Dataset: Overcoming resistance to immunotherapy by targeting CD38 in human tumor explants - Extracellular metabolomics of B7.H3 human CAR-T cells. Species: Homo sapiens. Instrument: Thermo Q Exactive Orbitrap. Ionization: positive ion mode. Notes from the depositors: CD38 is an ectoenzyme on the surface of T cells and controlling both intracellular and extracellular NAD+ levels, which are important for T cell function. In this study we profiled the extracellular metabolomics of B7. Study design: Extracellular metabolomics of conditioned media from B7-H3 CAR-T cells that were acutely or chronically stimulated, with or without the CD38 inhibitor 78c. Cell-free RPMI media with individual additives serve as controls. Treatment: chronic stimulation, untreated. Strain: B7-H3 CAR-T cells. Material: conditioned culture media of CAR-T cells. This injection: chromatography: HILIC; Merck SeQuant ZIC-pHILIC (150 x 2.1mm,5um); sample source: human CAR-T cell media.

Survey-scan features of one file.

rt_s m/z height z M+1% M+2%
1071 655.833 1.3e6 1 49 -
1071 656.802 1.1e6 - - -
1071 674.838 9.9e5 - - -
1071 106.972 9.3e5 - - -
1071 678.771 8.6e5 - - -
1071 572.805 8.1e5 - - -
1071 128.937 8.1e5 - - -
1071 234.902 7.3e5 - - -
1071 781.304 7.2e5 - - -
1071 731.753 7.0e5 - - -
1071 442.901 6.6e5 - - -
1071 504.850 6.0e5 - - -
1071 739.313 5.1e5 - - -
1071 528.856 4.6e5 - - -
1071 253.932 4.2e5 - - -
1071 75.200 3.5e5 - - -
1072 833.785 1.7e6 - - -
1072 842.802 1.1e6 - - -
1072 667.793 8.9e5 - - -
1072 274.922 7.9e5 - - -
1072 770.312 5.7e5 - - -
1072 298.922 4.2e5 - - -
1072 939.749 3.5e5 - - -
1072 73.195 3.3e5 - - -
1073 128.960 2.6e6 - - -
1073 128.994 1.4e6 - - -
1073 176.123 3.7e5 - - -
1075 382.879 2.0e6 - - -
1076 128.970 1.0e6 - - -
1076 128.941 6.3e5 - - -
1077 128.914 1.5e6 - - -
1077 735.808 4.7e5 - - -
1077 140.972 3.7e5 - - -
1077 286.928 3.3e5 - - -
1078 74.060 3.8e5 - - -
1080 78.956 3.2e6 - - -
1080 780.711 4.6e5 - - -
1080 714.740 3.8e5 - - -
1080 788.789 3.7e5 - - -
1080 842.712 3.7e5 - - -
